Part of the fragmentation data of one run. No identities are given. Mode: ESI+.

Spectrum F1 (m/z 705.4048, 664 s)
[
	[705.4054 100]
	[191.1390 4]
	[563.5089 3]
	[703.5145 3]
	[645.4982 3]
	[271.0956 3]
	[607.3808 3]
	[684.4317 3]
	[685.4229 3]
	[703.4796 2]
	[325.1973 2]
	[580.0418 2]
	[283.2541 2]
	[225.0571 2]
	[311.2823 2]
	[643.5192 2]
	[624.4954 2]
	[180.1908 2]
]

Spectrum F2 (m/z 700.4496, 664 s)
[
	[683.4208 100]
	[557.2881 35]
	[684.4295 34]
	[579.3604 24]
	[558.2859 19]
	[191.1413 18]
	[580.3605 17]
	[271.1127 15]
	[605.3792 12]
	[215.0523 12]
	[685.4174 12]
	[453.2249 11]
	[353.0959 9]
	[606.3844 9]
	[479.2386 8]
	[327.0762 7]
	[697.4761 6]
	[599.4893 6]
]

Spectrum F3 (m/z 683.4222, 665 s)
[
	[523.4688 100]
	[453.2143 94]
	[683.4187 94]
	[605.3754 76]
	[479.2388 73]
	[606.3785 69]
	[327.0760 54]
	[558.2850 50]
	[681.5698 40]
	[557.2845 40]
	[431.1358 38]
	[353.0913 37]
	[580.3600 36]
	[204.1574 33]
	[405.3467 32]
	[585.4951 32]
	[480.2366 28]
	[643.4351 28]
]

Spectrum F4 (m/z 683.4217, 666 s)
[
	[579.3562 100]
	[557.2764 57]
	[479.2274 56]
	[683.4227 51]
	[327.0788 49]
	[523.4635 42]
	[545.4506 42]
	[605.3769 42]
	[353.0927 40]
	[431.1435 39]
	[643.4321 29]
	[563.5231 25]
	[465.2159 25]
	[453.2145 23]
	[580.3590 22]
	[217.1582 20]
	[558.2908 19]
	[259.2413 19]
]

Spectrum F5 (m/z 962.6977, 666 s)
[
	[962.6996 100]
	[960.6678 24]
	[960.1342 17]
	[961.1715 15]
	[307.2596 14]
	[959.6819 12]
	[959.6257 10]
	[308.2706 8]
	[959.7393 6]
	[210.1575 6]
	[954.2759 5]
	[960.7679 5]
	[257.0778 5]
	[796.4346 5]
	[277.2166 5]
	[283.2740 5]
	[902.6785 5]
	[339.0942 4]
]

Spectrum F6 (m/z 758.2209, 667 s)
[
	[299.0623 100]
	[359.0288 72]
	[415.0362 67]
	[281.0495 46]
	[355.0682 44]
	[184.0733 34]
	[239.0948 31]
	[300.0633 30]
	[341.0192 28]
	[429.0901 24]
	[360.0293 22]
	[221.0873 20]
	[301.0585 18]
	[282.0515 17]
	[356.0692 17]
	[416.0362 15]
	[417.0338 15]
	[430.0904 15]
]

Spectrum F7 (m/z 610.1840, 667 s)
[
	[355.0706 100]
	[299.0615 46]
	[285.0094 42]
	[239.0959 37]
	[356.0698 35]
	[267.0005 30]
	[418.9943 26]
	[400.9853 21]
	[221.0817 16]
	[281.0510 15]
	[286.0051 14]
	[357.0688 13]
	[415.0364 12]
	[300.0626 10]
	[401.9881 8]
	[419.9973 8]
	[240.0964 8]
	[416.0358 8]
]

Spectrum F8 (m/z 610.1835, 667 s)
[
	[355.0695 100]
	[285.0092 48]
	[299.0611 42]
	[239.0942 41]
	[356.0706 32]
	[266.9994 23]
	[221.0843 21]
	[357.0688 21]
	[418.9945 21]
	[300.0620 16]
	[400.9828 13]
	[281.0522 12]
	[286.0110 12]
	[344.9755 10]
	[303.0172 10]
	[268.9774 9]
	[415.0347 9]
	[419.9958 8]
]

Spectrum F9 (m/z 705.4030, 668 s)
[
	[705.4028 100]
	[322.1646 11]
	[434.2880 10]
	[286.1431 6]
	[350.1590 5]
	[323.1643 4]
	[304.1525 4]
	[703.5029 3]
	[462.2876 3]
	[435.2954 2]
	[287.1449 2]
	[309.2810 2]
	[245.1154 2]
	[685.4265 2]
	[332.1432 2]
	[546.4183 2]
	[356.0762 1]
	[574.4093 1]
]

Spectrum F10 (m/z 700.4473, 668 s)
[
	[683.4213 100]
	[684.4239 48]
	[557.2820 38]
	[579.3629 34]
	[453.2179 21]
	[558.2868 15]
	[605.3715 13]
	[685.4333 11]
	[322.1618 11]
	[431.1439 10]
	[479.2386 10]
	[480.2346 10]
	[580.3698 9]
	[606.3757 8]
	[286.1425 7]
	[434.2942 7]
	[327.0795 5]
	[353.0962 5]
]

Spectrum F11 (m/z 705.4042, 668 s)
[
	[705.4036 100]
	[322.1640 7]
	[434.2904 6]
	[286.1461 6]
	[350.1611 5]
	[304.1547 5]
	[462.2838 4]
	[703.5154 4]
	[435.2952 3]
	[463.2929 3]
	[592.4287 2]
	[546.4204 1]
	[323.1696 1]
	[685.4261 1]
	[388.2853 1]
	[411.3547 1]
	[684.4313 1]
	[226.1218 1]
]

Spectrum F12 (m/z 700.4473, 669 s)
[
	[683.4233 100]
	[684.4250 48]
	[579.3550 46]
	[557.2840 41]
	[605.3798 30]
	[453.2185 27]
	[479.2343 21]
	[558.2823 17]
	[606.3830 15]
	[580.3635 14]
	[327.0775 14]
	[480.2369 13]
	[353.0929 11]
	[286.1439 10]
	[431.1351 9]
	[322.1596 8]
	[685.4318 7]
	[641.4102 6]
]

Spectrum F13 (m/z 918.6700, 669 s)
[
	[918.6693 100]
	[789.9911 9]
	[621.2656 9]
	[915.6611 7]
	[916.6561 7]
	[914.7299 6]
	[607.2483 6]
	[639.2733 6]
	[915.6162 6]
	[308.2866 6]
	[224.1330 6]
	[239.1594 6]
	[308.2648 6]
	[313.2006 6]
	[677.9747 6]
	[665.5672 5]
	[373.2513 5]
	[565.9669 5]
]

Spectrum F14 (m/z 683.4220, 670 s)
[
	[453.2145 100]
	[479.2318 79]
	[605.3753 66]
	[557.2819 65]
	[579.3621 63]
	[683.4121 57]
	[580.3635 44]
	[353.0963 38]
	[480.2354 34]
	[606.3751 32]
	[431.1515 31]
	[523.4725 31]
	[327.0748 28]
	[643.4304 28]
	[558.2863 19]
	[454.2212 18]
	[563.5123 18]
	[545.4529 17]
]

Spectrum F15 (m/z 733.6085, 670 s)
[
	[701.5857 100]
	[702.5853 94]
	[733.6053 68]
	[563.4756 26]
	[712.4647 16]
	[218.1061 13]
	[703.5955 13]
	[589.5303 11]
	[731.6183 11]
	[425.3579 11]
	[483.2906 11]
	[331.3430 11]
	[704.5883 11]
	[333.1921 11]
	[731.5721 10]
	[731.1729 10]
	[565.4682 10]
	[602.6279 10]
]

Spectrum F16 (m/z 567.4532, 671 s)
[
	[175.0144 100]
	[231.0795 79]
	[564.4699 31]
	[233.0742 17]
	[565.5184 16]
	[282.2912 15]
	[469.3965 15]
	[232.0801 15]
	[472.3942 14]
	[176.0175 13]
	[495.2930 12]
	[229.0417 12]
	[175.1265 11]
	[392.3959 11]
	[311.3283 9]
	[426.3936 9]
	[327.3369 8]
	[230.1090 7]
]

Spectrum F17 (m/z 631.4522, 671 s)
[
	[563.4633 100]
	[564.4680 35]
	[613.0569 14]
	[629.5718 14]
	[590.4328 14]
	[236.1608 12]
	[261.1786 11]
	[449.2819 10]
	[293.1654 10]
	[355.0918 10]
	[591.4412 9]
	[257.0919 8]
	[576.4662 8]
	[556.4915 8]
	[375.0776 8]
	[376.3223 8]
	[385.0680 8]
	[527.4796 8]
]

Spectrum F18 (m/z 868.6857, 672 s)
[
	[307.2628 100]
	[308.2659 22]
	[309.2734 3]
]

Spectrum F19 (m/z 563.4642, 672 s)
[
	[563.4630 100]
	[282.2825 49]
	[231.0735 42]
	[309.3337 39]
	[525.4407 31]
	[303.1885 30]
	[300.2605 28]
	[561.3270 28]
	[560.4957 27]
	[561.5197 27]
	[249.0857 24]
	[286.2499 22]
	[310.2982 21]
	[284.2076 21]
	[175.0160 20]
	[561.3771 20]
	[449.3279 18]
	[532.3543 17]
]

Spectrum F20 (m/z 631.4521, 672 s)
[
	[563.4622 100]
	[564.4664 54]
	[565.4727 16]
	[221.1597 15]
	[327.0727 12]
	[628.4946 11]
	[228.0969 11]
	[223.1519 10]
	[346.2724 10]
	[332.2821 10]
	[499.3224 10]
	[379.2956 10]
	[469.3141 9]
	[590.4533 9]
	[629.5859 9]
	[450.2921 9]
	[563.7853 9]
	[285.0787 9]
]

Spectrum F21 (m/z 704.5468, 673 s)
[
	[350.1595 100]
	[322.1626 79]
	[434.2907 70]
	[304.1548 67]
	[286.1443 62]
	[580.3607 49]
	[462.2865 43]
	[245.1158 33]
	[351.1625 26]
	[684.4279 26]
	[685.4393 23]
	[558.2749 23]
	[435.2949 23]
	[704.5392 20]
	[355.0685 18]
	[591.3795 18]
	[480.2937 15]
	[305.1613 15]
]

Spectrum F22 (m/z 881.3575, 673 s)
[
	[533.1387 100]
	[617.2331 71]
	[301.0049 49]
	[353.1038 44]
	[279.0760 42]
	[879.0891 28]
	[342.9291 27]
	[878.7272 25]
	[459.1156 25]
	[535.1329 24]
	[375.0234 21]
	[318.9560 21]
	[266.9104 20]
	[172.9659 19]
	[256.9424 19]
	[364.8783 18]
	[681.5078 18]
	[628.5421 18]
]

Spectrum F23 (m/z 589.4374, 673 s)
[
	[449.2785 100]
	[589.4324 63]
	[309.1220 32]
	[450.2762 26]
	[283.2587 19]
	[391.2098 15]
	[305.1322 14]
	[391.2401 14]
	[285.2240 13]
	[555.4927 13]
	[325.1694 11]
	[284.2758 11]
	[333.1971 10]
	[342.2885 10]
	[524.4734 10]
	[241.0374 9]
	[407.1375 9]
	[587.5292 8]
]

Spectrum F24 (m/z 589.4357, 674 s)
[
	[589.4315 100]
	[449.2781 90]
	[450.2835 45]
	[309.1215 22]
	[237.1012 15]
	[587.5015 15]
	[523.4675 14]
	[271.2671 13]
	[283.2564 10]
	[245.1683 10]
	[223.1530 10]
	[453.2859 10]
	[433.3089 10]
	[510.3518 9]
	[325.1689 8]
	[521.3983 8]
	[227.0601 8]
	[587.5763 8]
]

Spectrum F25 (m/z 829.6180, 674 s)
[
	[829.6137 100]
	[307.2576 4]
	[308.2599 4]
	[827.4363 4]
	[827.5982 3]
	[309.1287 3]
	[430.3881 3]
	[739.3379 3]
	[185.1169 3]
	[261.2157 3]
	[287.2208 3]
	[245.1147 2]
	[275.1333 2]
	[231.0114 2]
	[421.3380 2]
	[217.1061 2]
	[233.1385 2]
	[535.4717 2]
]

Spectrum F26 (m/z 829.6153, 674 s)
[
	[829.6144 100]
	[307.2639 8]
	[308.2652 6]
	[705.5028 3]
	[827.6135 2]
	[198.0935 2]
	[826.4354 2]
	[827.8939 2]
	[403.2405 2]
	[291.2047 2]
	[672.5281 2]
	[350.1898 2]
	[201.1604 2]
	[267.1165 2]
	[193.0856 2]
	[296.0294 2]
	[825.6168 2]
	[582.4869 1]
]

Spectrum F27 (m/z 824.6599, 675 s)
[
	[307.2628 100]
	[308.2626 11]
	[739.5381 5]
	[822.6875 4]
	[265.1161 3]
	[243.2056 3]
	[387.1941 2]
	[228.1052 2]
	[707.4424 2]
	[822.5519 2]
	[275.1314 2]
	[263.2376 2]
	[592.4969 2]
	[824.6564 2]
	[368.2395 2]
]

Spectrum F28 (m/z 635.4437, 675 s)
[
	[635.4478 100]
	[579.3821 32]
	[327.0767 27]
	[564.4620 25]
	[336.3207 25]
	[560.5159 20]
	[580.4039 20]
	[633.5443 20]
	[384.1490 16]
	[397.3133 15]
	[355.1964 15]
	[632.5465 14]
	[523.3904 14]
	[276.1245 14]
	[379.2926 14]
	[576.3679 14]
	[334.2598 14]
	[373.2987 14]
]

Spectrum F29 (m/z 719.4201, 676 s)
[
	[719.4196 100]
	[717.5613 10]
	[717.4846 10]
	[577.5139 6]
	[717.6153 6]
	[309.0821 6]
	[594.3713 6]
	[715.5552 6]
	[699.4927 5]
	[716.5699 5]
	[355.0607 5]
	[306.0918 5]
	[619.4025 5]
	[461.1968 4]
	[293.2032 4]
	[587.3557 4]
	[606.4696 4]
	[453.2466 4]
]

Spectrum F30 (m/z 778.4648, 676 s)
[
	[778.4605 100]
	[655.3867 33]
	[719.4265 21]
	[575.5093 20]
	[721.4841 19]
	[597.4997 17]
	[776.6668 13]
	[776.5816 13]
	[299.0648 12]
	[557.2843 12]
	[776.6271 12]
	[325.2499 12]
	[759.4426 12]
	[775.6349 12]
	[183.0681 11]
	[708.4450 11]
	[721.4315 11]
	[383.2067 11]
]

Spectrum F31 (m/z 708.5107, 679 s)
[
	[607.3883 100]
	[551.3251 79]
	[495.2697 63]
	[663.4473 40]
	[552.3325 37]
	[608.3973 34]
	[496.2704 22]
	[664.4667 21]
	[439.2061 14]
	[687.4469 13]
	[497.2664 12]
	[553.3314 9]
	[663.4949 8]
	[580.3605 7]
	[705.4419 6]
	[225.1298 5]
	[264.2838 5]
	[444.1162 5]
]

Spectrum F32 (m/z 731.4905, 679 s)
[
	[687.4431 100]
	[686.4404 65]
	[701.5804 44]
	[551.3318 27]
	[702.5861 21]
	[688.4417 20]
	[648.4338 19]
	[495.2661 19]
	[607.4063 16]
	[722.3907 16]
	[647.4117 15]
	[496.2712 13]
	[662.4338 13]
	[591.5458 12]
	[701.6394 11]
	[361.6759 10]
	[552.3394 10]
	[663.4398 9]
]

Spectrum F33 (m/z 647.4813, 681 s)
[
	[225.0918 100]
	[251.1051 56]
	[187.0755 47]
	[647.4788 22]
	[239.1090 18]
	[224.0804 17]
	[226.0976 17]
	[227.1069 15]
	[195.0813 14]
	[223.1104 14]
	[208.0874 13]
	[255.2171 13]
	[231.2047 12]
	[210.0969 12]
	[292.1355 12]
	[283.2433 12]
	[253.1216 11]
	[319.1680 11]
]

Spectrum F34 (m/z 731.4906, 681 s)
[
	[701.5836 100]
	[687.4413 54]
	[702.5862 39]
	[686.4366 37]
	[495.2702 12]
	[563.4819 10]
	[607.3950 8]
	[311.2911 8]
	[630.5697 7]
	[706.1702 7]
	[729.5845 7]
	[424.3827 6]
	[688.4484 6]
	[727.4682 6]
	[472.3109 6]
	[701.6508 6]
	[703.5837 6]
	[196.0805 6]
]

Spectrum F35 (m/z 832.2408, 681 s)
[
	[355.0701 100]
	[299.0622 45]
	[829.6122 43]
	[356.0699 28]
	[359.0311 25]
	[239.0967 24]
	[830.6248 23]
	[415.0378 22]
	[281.0500 16]
	[285.0094 14]
	[300.0614 13]
	[357.0676 12]
	[301.0569 12]
	[225.0443 9]
	[282.0494 8]
	[360.0242 7]
	[286.0134 7]
	[341.0152 7]
]

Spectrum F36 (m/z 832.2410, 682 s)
[
	[355.0690 100]
	[299.0629 44]
	[239.0946 37]
	[356.0704 35]
	[829.6139 33]
	[357.0677 28]
	[359.0277 23]
	[281.0506 20]
	[429.0936 18]
	[415.0347 18]
	[830.6215 14]
	[416.0350 13]
	[225.0429 13]
	[373.0782 12]
	[285.0102 11]
	[341.0199 9]
	[301.0593 8]
	[240.0958 8]
]

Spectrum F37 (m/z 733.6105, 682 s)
[
	[701.5875 100]
	[733.6121 65]
	[702.5892 59]
	[703.6006 10]
	[495.2571 7]
	[731.5582 6]
	[255.1558 5]
	[663.4626 5]
	[702.7346 5]
	[567.2753 4]
	[255.2251 4]
	[706.7535 4]
	[730.5747 4]
	[275.1663 4]
	[731.7524 4]
	[181.0529 4]
	[240.1814 4]
	[311.2895 4]
]

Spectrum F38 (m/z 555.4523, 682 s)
[
	[555.4526 100]
	[415.2971 48]
	[401.2769 28]
	[299.0658 26]
	[223.0656 25]
	[246.9549 19]
	[355.2421 19]
	[402.2827 18]
	[227.0227 17]
	[538.5694 17]
	[224.0537 16]
	[368.3993 15]
	[390.9193 13]
	[217.1236 13]
	[282.0414 13]
	[281.0497 13]
	[403.2833 12]
	[424.3953 12]
]

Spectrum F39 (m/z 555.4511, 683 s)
[
	[555.4503 100]
	[415.2912 70]
	[401.2751 36]
	[416.2950 32]
	[275.1409 22]
	[356.0746 21]
	[207.0338 19]
	[261.1189 19]
	[339.9292 18]
	[386.3771 17]
	[244.1670 16]
	[299.2589 16]
	[520.4130 15]
	[301.0612 14]
	[447.0419 13]
	[289.1855 13]
	[425.2647 12]
	[285.0262 10]
]

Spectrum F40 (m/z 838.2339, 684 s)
[
	[357.0681 100]
	[355.0709 91]
	[299.0606 70]
	[239.0946 57]
	[356.0703 49]
	[301.0582 39]
	[358.0689 39]
	[300.0625 38]
	[417.0323 36]
	[361.0243 35]
	[281.0517 27]
	[359.0273 25]
	[225.0451 24]
	[240.0948 22]
	[415.0407 19]
	[416.0378 18]
	[360.0274 16]
	[344.9804 16]
]

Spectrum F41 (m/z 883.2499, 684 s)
[
	[283.2601 100]
	[255.2295 84]
	[519.3465 56]
	[284.2755 55]
	[218.1120 51]
	[718.6329 50]
	[256.2312 40]
	[589.4677 36]
	[881.6180 35]
	[311.2212 33]
	[591.2525 32]
	[666.6241 30]
	[545.3832 29]
	[719.6447 29]
	[820.6068 29]
	[809.6886 28]
	[223.0969 27]
	[607.2888 26]
]

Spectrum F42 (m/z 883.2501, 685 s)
[
	[255.2321 100]
	[283.2603 98]
	[217.1048 52]
	[718.6258 42]
	[256.2316 28]
	[881.6053 28]
	[520.3495 26]
	[597.4232 26]
	[284.2678 25]
	[308.0481 25]
	[879.6873 25]
	[401.2873 24]
	[880.5838 24]
	[880.6893 24]
	[705.6278 23]
	[233.1714 22]
	[825.5859 20]
	[397.2429 20]
]

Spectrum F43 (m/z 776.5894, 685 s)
[
	[718.6358 100]
	[597.4832 39]
	[719.6271 36]
	[719.4233 29]
	[721.4666 24]
	[309.2778 21]
	[356.0889 21]
	[720.6368 20]
	[720.4297 19]
	[675.8397 16]
	[407.3841 16]
	[733.6065 14]
	[670.4075 14]
	[480.2420 14]
	[360.0319 14]
	[602.5647 13]
	[717.5153 13]
	[738.4272 13]
]

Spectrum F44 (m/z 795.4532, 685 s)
[
	[795.4580 100]
	[704.4717 12]
	[472.4066 12]
	[793.5719 12]
	[702.5801 11]
	[215.1822 11]
	[452.8144 10]
	[584.4102 10]
	[793.4460 10]
	[732.6200 9]
	[236.0973 9]
	[606.4638 9]
	[242.0601 8]
	[514.5323 8]
	[716.5001 8]
	[235.0904 8]
	[591.4171 8]
	[780.6147 8]
]

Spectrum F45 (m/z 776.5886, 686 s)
[
	[718.6301 100]
	[719.6457 42]
	[693.9852 31]
	[719.4108 31]
	[773.6066 21]
	[774.6337 21]
	[773.4634 19]
	[669.3961 18]
	[774.8286 17]
	[774.6915 17]
	[517.8348 16]
	[300.0587 15]
	[708.4955 15]
	[720.6206 14]
	[597.5681 14]
	[745.5673 14]
	[211.1430 14]
	[774.5825 14]
]

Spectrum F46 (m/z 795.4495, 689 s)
[
	[795.4513 100]
	[774.4677 3]
	[203.1770 3]
	[714.5415 3]
	[793.6204 3]
	[791.6097 3]
	[235.0972 2]
	[205.0583 2]
	[793.4744 2]
	[205.1208 2]
	[333.2566 2]
	[393.3076 2]
	[315.1477 2]
	[365.2104 2]
	[737.6334 2]
	[261.1179 2]
	[231.2133 2]
	[466.3317 2]
]

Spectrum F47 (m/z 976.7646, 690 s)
[
	[283.2641 100]
	[307.2638 58]
	[284.2647 26]
	[973.7003 15]
	[972.7284 12]
	[309.2798 9]
	[308.2656 9]
	[360.1329 8]
	[285.2719 8]
	[297.0879 8]
	[802.5823 8]
	[271.1472 7]
	[974.6776 7]
	[280.1649 7]
	[974.7559 7]
	[491.3643 6]
	[282.2550 6]
	[936.7131 6]
]

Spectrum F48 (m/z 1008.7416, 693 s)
[
	[1008.7405 100]
	[355.0659 20]
	[359.0300 14]
	[310.2867 12]
	[406.1892 10]
	[1005.7004 9]
	[309.2673 8]
	[308.2582 7]
	[356.0728 7]
	[307.2679 6]
	[371.1007 6]
	[299.0661 6]
	[429.0872 6]
	[489.0576 6]
	[237.0835 6]
	[368.2177 5]
	[489.2895 5]
	[229.1325 5]
]

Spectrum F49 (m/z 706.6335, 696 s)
[
	[706.6359 100]
	[424.3687 5]
	[649.4387 5]
	[167.9933 5]
	[340.2831 5]
	[280.2611 5]
	[301.1246 5]
	[509.3695 5]
	[305.0801 5]
	[510.2828 4]
	[650.4645 4]
	[269.2543 4]
	[449.1964 4]
	[570.1212 4]
	[640.4270 4]
	[703.6881 4]
	[275.1857 4]
	[211.1447 4]
]

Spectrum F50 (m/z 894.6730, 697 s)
[
	[894.6701 100]
	[309.2741 12]
	[307.2628 11]
	[283.2705 6]
	[266.9100 6]
	[360.0245 5]
	[575.4030 5]
	[892.6926 5]
	[299.0693 4]
	[627.6063 4]
	[593.4957 4]
	[593.2581 4]
	[890.6600 4]
	[891.6862 4]
	[290.1188 4]
	[301.0610 4]
	[537.2165 4]
	[859.5681 3]
]

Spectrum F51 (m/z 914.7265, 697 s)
[
	[309.2778 100]
	[307.2629 97]
	[308.2625 21]
	[310.2791 19]
	[914.7190 8]
	[912.6489 7]
	[352.2932 6]
	[290.2546 5]
	[329.1241 5]
	[292.2725 5]
	[706.6315 4]
	[369.1141 4]
	[423.2470 4]
	[318.1829 4]
	[309.0934 4]
	[247.2534 4]
	[910.5633 4]
	[351.2892 4]
]

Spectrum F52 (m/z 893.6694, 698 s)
[
	[893.6722 100]
	[283.2602 21]
	[307.2683 15]
	[592.2667 14]
	[309.2774 12]
	[890.6695 9]
	[593.2647 8]
	[308.2693 8]
	[239.1455 7]
	[891.6632 7]
	[889.6741 7]
	[541.3825 6]
	[320.0119 6]
	[160.1763 6]
	[872.6452 6]
	[225.0479 6]
	[463.2788 5]
	[355.0691 5]
]

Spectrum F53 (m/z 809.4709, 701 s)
[
	[809.4688 100]
	[711.4481 5]
	[211.1087 4]
	[190.0901 4]
	[237.1183 4]
	[536.1965 4]
	[217.0437 4]
	[678.4362 4]
	[323.2992 4]
	[685.4380 4]
	[685.4188 4]
	[303.9400 3]
	[788.4857 3]
	[807.5444 3]
	[526.3318 3]
	[608.5632 3]
	[705.5249 3]
	[805.6248 3]
]

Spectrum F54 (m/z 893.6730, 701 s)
[
	[893.6705 100]
	[592.2632 48]
	[610.2794 31]
	[593.2747 25]
	[611.2748 15]
	[308.2651 15]
	[612.2727 15]
	[613.2424 15]
	[591.2460 14]
	[551.2599 12]
	[307.2632 11]
	[871.5605 11]
	[890.6077 11]
	[594.2735 10]
	[890.6909 10]
	[533.2460 9]
	[284.2705 8]
	[593.4159 8]
]

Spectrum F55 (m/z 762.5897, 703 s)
[
	[762.5904 100]
	[706.6315 47]
	[650.4638 29]
	[184.0746 19]
	[760.5995 15]
	[708.4409 11]
	[759.5582 11]
	[651.4551 11]
	[652.4800 11]
	[418.2656 10]
	[257.0987 10]
	[415.0383 10]
	[707.6416 9]
	[214.1395 9]
	[290.1328 8]
	[422.8177 8]
	[607.3799 8]
	[378.2881 8]
]

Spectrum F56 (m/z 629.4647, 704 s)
[
	[629.4691 100]
	[489.3102 53]
	[627.4461 14]
	[349.1557 13]
	[490.3110 11]
	[627.5655 9]
	[554.5286 9]
	[626.5397 8]
	[372.0948 7]
	[303.0205 7]
	[355.0732 6]
	[375.0702 6]
	[359.0389 6]
	[626.6043 6]
	[573.5311 5]
	[311.1058 5]
	[390.2843 5]
	[570.4944 5]
]

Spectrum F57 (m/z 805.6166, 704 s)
[
	[805.6166 100]
	[683.4242 35]
	[787.4913 19]
	[788.4963 14]
	[557.2762 12]
	[685.4407 9]
	[684.4393 9]
	[710.4348 7]
	[281.2449 6]
	[661.3341 6]
	[803.6080 5]
	[453.2142 5]
	[300.1542 5]
	[283.2560 4]
	[789.4899 4]
	[356.2021 4]
	[599.4956 4]
	[583.3000 4]
]

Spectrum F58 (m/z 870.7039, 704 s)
[
	[309.2790 100]
	[307.2625 81]
	[310.2811 19]
	[308.2663 15]
	[809.4673 3]
	[810.4722 3]
	[311.2860 3]
	[870.7006 3]
]

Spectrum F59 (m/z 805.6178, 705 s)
[
	[805.6152 100]
	[683.4243 16]
	[787.4852 14]
	[788.4888 8]
	[307.2608 7]
	[684.4200 6]
	[557.2795 6]
	[709.4608 4]
	[284.2685 3]
	[283.2661 3]
	[686.4365 3]
	[605.3748 3]
	[685.4380 3]
	[270.1526 2]
	[558.2780 2]
	[235.2086 2]
	[431.1482 2]
	[623.5306 2]
]

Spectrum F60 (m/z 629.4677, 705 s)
[
	[629.4638 100]
	[489.3103 33]
	[349.1542 14]
	[433.2502 9]
	[266.9891 8]
	[281.0603 7]
	[575.3943 6]
	[362.2691 6]
	[544.4550 6]
	[491.1748 6]
	[359.0601 6]
	[627.6423 6]
	[571.4566 6]
	[357.0546 5]
	[269.2030 5]
	[350.1739 5]
	[299.0564 5]
	[223.0604 5]
]

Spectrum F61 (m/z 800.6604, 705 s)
[
	[283.2634 100]
	[307.2656 73]
	[683.4187 38]
	[284.2658 31]
	[308.2676 23]
	[787.4874 15]
	[684.4279 11]
	[709.4410 10]
	[583.2965 9]
	[309.2793 8]
	[281.2465 7]
	[788.5023 6]
	[798.6710 6]
	[232.1013 5]
	[544.4327 5]
	[592.4234 5]
	[234.1859 5]
	[557.2833 5]
]

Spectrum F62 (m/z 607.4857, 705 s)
[
	[215.0471 100]
	[271.1092 47]
	[216.0500 15]
	[187.0231 14]
	[276.9929 11]
	[605.5811 10]
	[604.4175 10]
	[604.5801 10]
	[272.1041 9]
	[578.5825 9]
	[464.4183 8]
	[271.2949 7]
	[487.2180 7]
	[289.1195 7]
	[300.2694 7]
	[607.4791 7]
	[466.2675 7]
	[215.0839 6]
]

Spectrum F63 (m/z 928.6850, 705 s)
[
	[928.6824 100]
	[926.6717 24]
	[809.4655 15]
	[868.6790 11]
	[380.1567 11]
	[187.1495 9]
	[361.1244 7]
	[181.0996 7]
	[261.1733 7]
	[924.6816 6]
	[839.7806 6]
	[871.5917 5]
	[706.6262 5]
	[475.2838 5]
	[759.0544 5]
	[301.0664 5]
	[362.1565 5]
	[430.0867 5]
]

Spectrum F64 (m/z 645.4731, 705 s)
[
	[577.4819 100]
	[578.4826 30]
	[364.3597 17]
	[210.9608 16]
	[579.4899 15]
	[223.9312 13]
	[209.1310 13]
	[575.4871 13]
	[205.1016 12]
	[219.1031 11]
	[201.0353 11]
	[489.3130 11]
	[537.3031 11]
	[541.3173 11]
	[280.1812 10]
	[643.9174 10]
	[643.4353 9]
	[488.3845 9]
]

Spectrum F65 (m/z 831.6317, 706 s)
[
	[831.6331 100]
	[285.0944 7]
	[309.2791 5]
	[415.0301 4]
	[355.0732 3]
	[787.4958 3]
	[827.7834 3]
	[221.0845 3]
	[683.4060 3]
	[267.0763 3]
	[308.2683 3]
	[239.0888 3]
	[356.0672 2]
	[706.6306 2]
	[414.3610 2]
	[193.0918 2]
	[705.5085 2]
	[812.6498 2]
]

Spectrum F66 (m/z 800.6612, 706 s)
[
	[283.2613 100]
	[683.4212 78]
	[307.2631 59]
	[787.4863 41]
	[557.2867 31]
	[709.4479 18]
	[284.2676 13]
	[797.6140 13]
	[661.3575 11]
	[684.4407 10]
	[579.3867 10]
	[797.7267 9]
	[309.2865 8]
	[282.2489 6]
	[317.2499 6]
	[285.2880 6]
	[479.2550 6]
	[798.6301 6]
]

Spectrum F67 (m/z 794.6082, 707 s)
[
	[794.6072 100]
	[250.1078 44]
	[386.2376 33]
	[248.0900 23]
	[304.1522 17]
	[251.1055 15]
	[792.6674 14]
	[318.1692 14]
	[363.3435 12]
	[196.0611 12]
	[456.2957 12]
	[455.3194 12]
	[344.1842 11]
	[319.1870 11]
	[321.2721 10]
	[219.1193 10]
	[329.1729 10]
	[333.1670 10]
]

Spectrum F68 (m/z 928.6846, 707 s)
[
	[928.6851 100]
	[926.6818 14]
	[809.4817 7]
	[924.7048 7]
	[869.6681 6]
	[925.6993 6]
	[362.1668 6]
	[871.6685 5]
	[381.1786 5]
	[380.1730 5]
	[867.6545 4]
	[868.6557 4]
	[265.0710 4]
	[829.8702 3]
	[925.5880 3]
	[363.3828 3]
	[816.5555 3]
	[923.7416 3]
]

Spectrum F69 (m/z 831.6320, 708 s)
[
	[831.6323 100]
	[307.2626 2]
	[308.2650 2]
	[309.2758 2]
	[415.0378 1]
	[267.0877 1]
	[310.2845 1]
	[355.0730 1]
	[239.0938 1]
	[282.0487 1]
	[285.0940 1]
	[787.4909 1]
	[299.0631 1]
	[705.5333 1]
	[221.0846 1]
]

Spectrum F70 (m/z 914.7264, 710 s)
[
	[309.2803 100]
	[307.2614 62]
	[912.7330 35]
	[911.7292 31]
	[914.7278 30]
	[637.2569 23]
	[310.2859 16]
	[233.1892 12]
	[599.4870 12]
	[744.3958 11]
	[520.3527 10]
	[308.2682 10]
	[715.5853 9]
	[654.4778 9]
	[782.5925 9]
	[189.1614 9]
	[639.4821 9]
	[173.1199 9]
]

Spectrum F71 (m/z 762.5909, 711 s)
[
	[762.5919 100]
	[650.4617 37]
	[184.0728 27]
	[651.4551 16]
	[591.5053 13]
	[316.1901 11]
	[592.5178 8]
	[474.3289 7]
	[723.4857 6]
	[258.2233 5]
	[695.4807 5]
	[380.2149 5]
	[759.5829 5]
	[426.2112 5]
	[531.3847 5]
	[641.5535 5]
	[604.4593 5]
	[363.2025 4]
]

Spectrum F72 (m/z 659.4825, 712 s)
[
	[591.4970 100]
	[592.4971 35]
	[593.5045 12]
	[657.6063 7]
	[657.3649 4]
	[287.1967 4]
	[177.0604 3]
	[282.1100 3]
	[656.6235 3]
	[419.2583 3]
	[241.0837 3]
	[279.0774 3]
	[615.3804 3]
	[642.4218 3]
	[316.2310 3]
	[299.0564 3]
	[599.4627 3]
	[657.4752 2]
]

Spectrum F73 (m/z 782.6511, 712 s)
[
	[309.2799 100]
	[307.2636 50]
	[308.2671 15]
	[310.2792 9]
	[184.0724 7]
	[722.4698 5]
	[780.5532 5]
	[302.1608 4]
	[237.1850 3]
	[698.5489 3]
	[223.0644 3]
	[597.4711 3]
	[612.9299 3]
	[723.4991 3]
	[222.0138 3]
	[492.9947 3]
	[380.2459 3]
	[737.4998 3]
]

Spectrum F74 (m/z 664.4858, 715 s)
[
	[483.2650 100]
	[523.4743 82]
	[245.0990 25]
	[220.1792 24]
	[301.0816 24]
	[301.1634 22]
	[185.0963 21]
	[495.2775 20]
	[497.2768 19]
	[593.4988 19]
	[661.5247 18]
	[379.2405 18]
	[551.3266 17]
	[662.6632 16]
	[246.0895 16]
	[327.0830 16]
	[662.4750 15]
	[220.0166 15]
]

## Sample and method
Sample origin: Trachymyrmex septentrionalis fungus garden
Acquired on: maXis
This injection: material: fungus garden; method: C18 reversed phase, ESI, maXis Q-TOF; extract: dichloromethane/methanol
Project: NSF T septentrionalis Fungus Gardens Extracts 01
